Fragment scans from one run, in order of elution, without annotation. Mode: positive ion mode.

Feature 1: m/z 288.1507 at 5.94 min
mz,intensity
86.093,2
112.074,1
131.044,1
135.040,100
136.043,7
138.087,27
139.090,2
152.102,2
153.110,4
161.055,4
203.062,1
288.150,47

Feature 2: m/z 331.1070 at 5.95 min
mz,intensity
105.030,4
112.073,3
135.039,45
136.045,1
138.088,7
149.055,14
153.108,3
161.053,3
167.067,4
288.065,2
288.151,100
289.154,10

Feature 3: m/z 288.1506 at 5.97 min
mz,intensity
86.095,1
112.073,2
131.045,2
135.040,100
136.043,8
138.087,28
139.090,3
140.102,1
152.102,3
153.110,4
161.054,2
288.150,33

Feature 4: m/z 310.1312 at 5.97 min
mz,intensity
91.052,3
107.046,3
119.046,20
120.049,2
121.060,1
131.045,12
132.050,1
147.039,100
148.044,11
149.046,1
171.040,1
189.048,3
197.089,1
209.111,2
210.063,1
225.083,12
226.088,3
310.133,5

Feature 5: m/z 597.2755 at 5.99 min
mz,intensity
147.037,5
288.150,10
289.162,2
308.123,1
310.066,2
310.132,100
311.136,20
312.134,3

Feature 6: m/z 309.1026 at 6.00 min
mz,intensity
91.053,3
107.045,3
119.045,19
120.049,2
121.061,2
131.045,10
132.048,1
147.039,100
148.043,9
179.080,1
189.050,3
225.084,14
226.086,2

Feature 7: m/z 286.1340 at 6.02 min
mz,intensity
112.072,2
115.050,16
116.054,1
117.066,1
135.039,33
136.043,2
143.044,22
144.047,2
150.087,1
151.094,4
159.039,5
171.038,20
172.041,2
173.053,8
201.048,100
202.051,11
203.054,1
286.134,18

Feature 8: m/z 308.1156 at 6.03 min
mz,intensity
91.051,3
107.043,3
119.045,21
120.048,3
121.058,2
131.045,10
147.039,100
148.042,9
197.088,3
210.058,1
225.083,16
226.086,2
308.113,9

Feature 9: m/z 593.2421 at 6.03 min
mz,intensity
286.133,2
308.115,100
309.119,20
310.124,3
326.125,18
327.129,4
456.675,2
457.177,1

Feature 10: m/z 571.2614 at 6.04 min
mz,intensity
135.039,2
201.048,19
202.051,3
286.134,100
287.137,20
288.140,2

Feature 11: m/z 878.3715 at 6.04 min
mz,intensity
308.115,100
309.119,19
310.121,2
326.125,17
327.129,3
456.675,2
457.177,1
593.242,4
594.245,2

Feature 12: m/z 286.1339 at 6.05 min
mz,intensity
112.072,3
115.050,23
116.054,2
117.066,1
135.039,36
136.042,3
143.044,27
144.047,3
150.087,1
151.093,5
159.038,6
171.038,22
172.042,2
173.054,9
201.048,100
202.051,11
203.054,1
286.134,13

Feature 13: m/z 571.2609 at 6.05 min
mz,intensity
135.039,2
201.048,20
202.051,3
286.134,100
287.137,20
288.139,2

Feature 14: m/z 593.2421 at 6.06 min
mz,intensity
308.115,100
309.118,19
310.121,2
326.125,13
327.127,3
447.672,1
456.676,1

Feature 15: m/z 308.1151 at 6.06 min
mz,intensity
107.047,5
119.046,22
131.045,12
147.038,100
148.043,10
167.046,4
195.035,8
225.082,14
308.117,51

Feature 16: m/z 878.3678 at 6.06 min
mz,intensity
308.115,100
309.118,18
310.121,2
326.125,14
327.128,3
593.242,3
594.244,1

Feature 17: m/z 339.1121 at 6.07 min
mz,intensity
117.030,7
119.045,21
131.045,13
137.055,6
145.023,40
147.039,100
148.043,9
149.055,7
151.070,5
161.054,5
177.049,60
178.052,5
189.049,4
195.074,12
223.067,30
224.073,3
255.093,22
256.096,3

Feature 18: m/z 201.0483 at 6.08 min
mz,intensity
103.053,4
115.050,100
116.053,11
117.066,4
143.044,18
144.047,3
159.040,6
171.040,10
173.053,4
201.046,23

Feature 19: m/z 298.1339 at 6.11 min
mz,intensity
98.057,9
103.051,14
124.070,7
131.045,45
132.048,3
135.039,5
141.065,79
142.067,9
150.087,4
159.038,6
161.054,13
169.059,100
170.063,13
197.052,26
199.069,20
227.063,48
228.066,5
298.132,5

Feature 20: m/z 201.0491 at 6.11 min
mz,intensity
115.051,100
116.053,7
131.045,4
133.017,2
135.040,2
143.044,31
155.056,4
159.040,3
171.037,13
173.053,4
201.049,24

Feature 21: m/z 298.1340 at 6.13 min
mz,intensity
98.057,6
124.074,6
131.044,26
135.037,5
141.066,69
142.070,10
150.084,13
169.060,100
170.060,10
197.053,17
199.067,16
227.064,29

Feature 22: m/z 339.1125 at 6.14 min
mz,intensity
117.034,8
119.044,23
131.048,12
136.048,7
137.057,5
144.997,6
145.024,46
146.032,6
147.040,100
148.035,5
149.056,8
151.071,6
177.048,62
195.074,12
223.067,28
255.093,34
337.095,6

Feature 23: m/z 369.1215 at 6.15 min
mz,intensity
117.029,8
136.047,6
137.055,5
145.023,57
146.028,7
149.055,8
151.034,2
151.070,8
161.054,18
175.070,3
177.049,100
178.052,10
219.058,4
225.084,5
253.078,18
254.082,4
285.103,22
286.107,3

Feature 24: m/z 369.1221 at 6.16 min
mz,intensity
117.030,12
136.048,6
137.055,6
145.024,66
146.028,7
149.055,11
151.070,7
161.055,19
162.058,2
177.049,100
178.052,10
219.058,4
221.052,3
225.084,6
253.077,18
254.083,4
285.103,18
286.107,3

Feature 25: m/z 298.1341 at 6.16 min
mz,intensity
98.056,7
103.051,5
115.051,4
124.072,4
131.044,24
135.041,5
141.065,92
142.070,9
150.087,4
159.038,4
161.054,6
169.059,100
170.062,10
197.054,30
198.056,3
199.070,23
227.063,43
228.067,7

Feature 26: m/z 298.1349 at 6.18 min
mz,intensity
98.058,5
103.053,10
115.049,4
124.071,4
131.045,28
132.046,4
135.040,3
141.065,100
142.069,10
150.087,4
159.041,7
161.056,11
169.060,94
170.063,9
197.053,19
199.068,19
227.063,32
228.063,5

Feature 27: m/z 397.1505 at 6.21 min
mz,intensity
133.094,4
175.028,3
177.047,4
201.046,14
202.049,3
203.061,3
216.069,100
217.072,19
234.080,4
397.150,38

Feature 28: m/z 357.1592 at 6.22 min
mz,intensity
103.052,7
105.068,10
118.037,26
120.054,6
121.062,6
124.046,7
133.061,40
134.062,9
135.077,12
147.038,11
150.062,27
151.070,8
161.054,8
163.070,6
164.079,12
165.086,36
193.080,100
194.084,10

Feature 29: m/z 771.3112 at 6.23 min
mz,intensity
184.064,1
216.069,12
217.077,2
397.150,100
398.154,23
399.154,4

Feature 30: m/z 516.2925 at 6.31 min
mz,intensity
104.104,23
105.107,4
124.995,3
133.096,3
184.068,100
185.074,5
258.100,4
335.253,3
455.201,4
498.282,4
516.293,22

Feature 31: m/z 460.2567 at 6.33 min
mz,intensity
107.084,11
119.082,100
120.085,23
135.077,83
137.056,5
147.061,9
291.094,6
415.193,6

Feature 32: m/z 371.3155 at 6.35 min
mz,intensity
137.056,12
145.024,17
149.051,3
151.069,4
161.055,5
177.049,25
178.050,3
221.050,3
225.085,3
253.082,4
268.256,100
269.261,14
285.102,6

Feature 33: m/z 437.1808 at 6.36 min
mz,intensity
184.069,12
297.235,7
435.313,5
437.181,100

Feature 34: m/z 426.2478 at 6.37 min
mz,intensity
147.039,30
148.042,9
157.059,14
254.241,15
255.243,6
285.233,100
286.236,25
287.248,8

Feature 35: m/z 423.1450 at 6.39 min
mz,intensity
85.099,4
95.083,3
109.096,3
147.038,11
155.005,5
157.062,4
211.195,7
254.238,17
285.234,100
286.234,11

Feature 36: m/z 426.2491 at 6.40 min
mz,intensity
147.039,10
154.997,4
184.066,4
211.200,7
229.219,3
254.240,17
255.245,3
285.235,100
286.237,17
287.242,3

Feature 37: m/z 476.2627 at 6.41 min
mz,intensity
86.095,7
104.104,27
107.080,5
124.997,9
137.058,5
184.067,100
258.106,6
297.232,5
304.254,9
305.260,7
335.247,73
336.249,27
462.282,6

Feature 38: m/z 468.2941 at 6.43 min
mz,intensity
86.094,4
104.104,20
105.108,1
124.996,8
184.067,100
185.071,7
258.102,3
285.234,6
286.237,1
450.284,4
451.287,1
468.294,15

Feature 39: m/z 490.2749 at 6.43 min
mz,intensity
86.093,6
104.104,37
105.106,2
146.977,24
164.985,2
184.068,5
216.971,2
221.051,2
285.234,20
286.238,6
287.234,2
387.181,2
421.147,2
431.204,100
432.208,29
433.211,5
450.285,6
490.277,13

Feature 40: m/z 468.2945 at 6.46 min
mz,intensity
86.095,6
104.104,21
105.108,1
124.996,8
184.068,100
185.070,6
258.103,2
285.233,6
286.237,1
450.283,3
451.287,1
468.295,14

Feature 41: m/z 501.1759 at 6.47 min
mz,intensity
137.055,51
145.024,26
175.070,9
177.049,100
178.053,8
187.070,10
203.064,18
205.042,14
209.052,8
265.112,15
273.076,12
277.112,10
305.108,13
333.102,26
334.105,9
351.111,9
483.165,14
501.175,18

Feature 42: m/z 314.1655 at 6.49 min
mz,intensity
103.051,17
104.055,2
112.073,3
131.045,100
132.049,9
135.040,6
138.087,20
149.056,3
152.103,2
153.110,3
157.061,2
161.055,34
162.058,2
171.076,1
187.069,4
201.085,3
229.079,2
314.166,16

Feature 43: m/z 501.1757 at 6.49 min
mz,intensity
137.055,77
145.024,14
175.072,12
177.050,100
178.053,16
189.049,12
203.066,18
205.043,18
233.091,11
265.115,17
305.108,11
333.104,34
335.250,14
437.194,10
455.202,40
456.206,13
483.169,16
501.176,18

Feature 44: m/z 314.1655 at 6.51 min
mz,intensity
103.051,24
104.054,2
112.072,3
131.045,100
132.048,9
135.040,6
138.087,21
139.089,2
141.065,4
152.103,2
153.110,3
161.055,27
162.058,2
169.059,5
187.069,3
201.084,3
227.063,2
314.166,12

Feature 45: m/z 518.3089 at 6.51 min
mz,intensity
86.095,3
104.104,18
105.107,1
124.996,6
184.068,100
185.071,6
258.103,2
335.248,3
336.250,1
500.297,5
501.302,2
518.308,22

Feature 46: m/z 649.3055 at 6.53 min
mz,intensity
231.056,3
334.131,22
335.134,16
335.211,4
336.146,74
336.211,2
337.094,100
337.149,14
338.097,18
338.153,2
339.101,2
352.142,2
353.145,2

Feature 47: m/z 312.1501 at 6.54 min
mz,intensity
103.051,7
112.072,7
131.045,27
138.087,6
141.065,77
142.068,8
159.039,3
161.054,8
164.102,3
169.060,100
170.063,11
197.053,28
198.058,3
199.069,23
200.072,3
227.063,49
228.066,6
312.150,3

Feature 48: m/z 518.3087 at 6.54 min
mz,intensity
86.094,4
104.104,20
105.108,2
124.996,6
184.068,100
185.072,7
258.103,3
335.250,3
500.296,5
501.302,2
518.308,19

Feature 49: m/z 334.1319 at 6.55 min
mz,intensity
105.030,31
149.055,100
150.059,11
334.127,10

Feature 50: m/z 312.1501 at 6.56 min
mz,intensity
103.051,6
112.072,7
131.045,24
138.087,5
141.065,81
142.069,8
159.038,3
161.055,7
164.102,3
169.059,100
170.063,13
197.054,26
198.057,3
199.069,21
200.072,3
227.063,47
228.067,5
312.151,4

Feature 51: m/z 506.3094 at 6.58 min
mz,intensity
104.103,21
124.993,7
184.068,100
185.065,6
506.309,29

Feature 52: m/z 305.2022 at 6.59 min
mz,intensity
91.050,3
105.068,3
115.050,4
117.066,31
122.033,4
137.055,42
143.044,5
145.061,100
146.064,9
155.054,4
161.042,3
162.063,31
163.069,5
175.070,5
177.085,83
178.087,10
189.085,4

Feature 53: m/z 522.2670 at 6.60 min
mz,intensity
83.082,2
95.083,5
104.100,3
121.099,3
123.112,3
124.996,2
133.097,3
137.130,2
173.015,4
184.068,15
185.071,3
263.228,4
335.251,2
337.264,100
338.267,24
339.272,3
501.296,2
519.314,3

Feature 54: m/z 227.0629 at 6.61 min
mz,intensity
115.051,23
129.058,5
141.064,100
169.057,31
197.052,15
199.068,6

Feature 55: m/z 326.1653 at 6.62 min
mz,intensity
70.064,2
98.057,43
103.052,23
104.053,2
124.072,9
131.045,100
132.049,9
135.040,3
136.073,2
150.086,32
151.090,3
161.055,30
162.058,3
164.103,4
165.109,54
166.113,6
227.101,2
326.165,19

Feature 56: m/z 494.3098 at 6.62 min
mz,intensity
86.093,2
104.104,19
124.996,8
184.033,4
184.068,100
185.067,5
258.102,5
311.248,5
476.301,3
494.308,19

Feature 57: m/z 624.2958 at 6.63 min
mz,intensity
112.072,13
164.101,3
169.060,5
197.054,3
199.069,6
227.063,40
228.066,4
312.150,63
313.153,11
314.158,1
393.957,2
415.958,2
455.972,2
475.981,2
477.974,4
539.990,10
558.000,4
622.010,100

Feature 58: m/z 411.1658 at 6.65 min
mz,intensity
133.065,4
176.038,4
184.065,9
201.045,11
202.048,4
216.069,100
217.072,20
234.079,5
411.164,42

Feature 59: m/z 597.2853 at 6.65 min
mz,intensity
93.068,2
95.081,4
98.980,5
109.099,4
123.112,3
135.111,3
137.127,2
155.006,14
173.017,4
245.222,2
261.026,4
263.227,5
286.136,2
317.053,3
335.062,3
337.263,100
338.267,26
339.267,3

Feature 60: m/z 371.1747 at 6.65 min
mz,intensity
98.058,6
105.066,11
118.039,11
124.046,8
131.046,8
133.061,35
150.062,14
151.069,6
161.055,15
163.068,8
165.087,30
165.111,9
177.047,9
178.058,6
178.092,13
193.080,100
194.083,7
326.167,6

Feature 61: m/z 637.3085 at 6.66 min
mz,intensity
122.055,6
140.065,14
152.066,8
170.075,8
188.084,35
220.032,14
227.064,13
294.069,9
312.152,37
326.165,34
327.167,6
337.264,100
338.267,15
473.185,32
538.279,12
556.290,36
557.292,11
604.307,11

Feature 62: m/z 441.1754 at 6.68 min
mz,intensity
124.082,4
176.039,4
184.067,5
193.078,3
201.046,12
213.081,11
216.068,100
217.073,18
225.211,5
233.073,3
234.083,4
268.257,15
299.249,87
300.251,15
441.174,54

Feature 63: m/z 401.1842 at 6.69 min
mz,intensity
105.067,9
118.038,8
133.061,23
134.068,4
135.037,3
135.077,7
137.055,7
150.063,17
151.070,5
161.055,10
165.086,28
176.079,5
192.074,9
193.080,100
194.082,10
207.095,3
208.103,19
266.150,4

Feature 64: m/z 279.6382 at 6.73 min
mz,intensity
86.095,21
104.104,19
112.987,10
124.996,56
130.998,12
136.926,11
137.055,74
139.026,9
154.936,15
162.942,6
172.947,13
180.951,14
181.023,15
184.068,100
190.956,7
198.961,15
216.972,21
240.092,30

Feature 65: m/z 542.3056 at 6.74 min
mz,intensity
86.094,9
95.084,3
104.104,7
146.977,100
164.987,7
184.067,13
240.092,8
263.229,4
337.204,3
337.263,75
338.266,18
359.247,9
473.182,8
483.234,73
484.236,22
485.240,3
539.295,3
542.305,30

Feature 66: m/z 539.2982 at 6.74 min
mz,intensity
81.067,3
83.083,3
86.096,4
95.083,3
104.102,7
146.977,100
164.986,7
184.066,14
240.092,11
337.203,5
337.263,95
338.267,10
359.245,7
371.665,3
473.182,11
483.233,75
484.234,8
539.299,5

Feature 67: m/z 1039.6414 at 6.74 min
mz,intensity
104.105,2
184.067,100
185.070,7
186.070,2
502.318,3
520.324,77
521.325,21
522.330,4
534.343,1
539.296,1
539.797,1
542.311,3
543.309,2
698.335,2
701.355,4
703.402,1
1039.639,13

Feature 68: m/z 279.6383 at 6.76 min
mz,intensity
86.095,4
93.067,3
122.035,8
124.997,9
130.998,3
137.055,100
138.059,9
139.059,3
154.939,3
172.947,3
181.023,3
182.089,4
184.068,18
185.069,3
190.957,4
198.963,4
216.971,4
240.094,4

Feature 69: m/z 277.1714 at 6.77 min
mz,intensity
79.054,5
91.050,7
93.068,7
107.081,5
122.031,11
135.111,8
136.925,7
137.055,100
154.938,15
172.946,22
184.069,8
190.957,10
192.950,7
208.967,6
228.973,10

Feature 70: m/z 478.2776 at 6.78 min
mz,intensity
81.068,2
95.083,4
98.981,2
107.082,2
109.098,3
121.097,2
123.113,2
133.097,2
135.112,2
155.005,3
173.016,3
216.056,2
263.228,4
306.269,20
307.273,5
337.263,100
338.266,26
339.269,3

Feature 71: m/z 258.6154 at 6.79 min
mz,intensity
118.918,27
136.926,92
146.992,3
154.937,100
172.947,93
176.937,2
179.970,2
180.951,3
190.957,94
192.951,9
198.957,2
208.969,7
210.962,20
213.972,2
216.966,2
228.972,31
230.990,4
246.979,10

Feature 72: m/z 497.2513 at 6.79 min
mz,intensity
120.961,5
184.068,8
194.995,11
210.960,4
228.971,5
337.194,12
337.262,32
338.197,4
338.265,6
359.242,3
377.253,4
439.207,14
455.174,12
457.218,95
458.222,15
473.183,100
474.187,23
475.184,5

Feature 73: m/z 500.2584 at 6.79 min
mz,intensity
120.964,5
194.997,9
228.972,8
337.194,10
337.263,34
338.265,10
377.254,8
417.159,3
439.205,12
440.209,4
455.169,7
457.217,100
458.222,30
459.223,4
473.182,71
474.187,19
475.191,4
500.258,12

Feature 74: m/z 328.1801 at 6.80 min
mz,intensity
103.050,5
105.030,7
124.069,7
131.044,31
135.040,100
136.040,12
149.053,10
161.054,11
187.069,5
189.083,5
199.104,9
229.111,10
328.180,30

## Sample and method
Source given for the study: food metagenome
MS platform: maXis
Method: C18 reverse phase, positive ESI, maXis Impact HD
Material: food
Project: GFOP - Food - Plate1-26;28
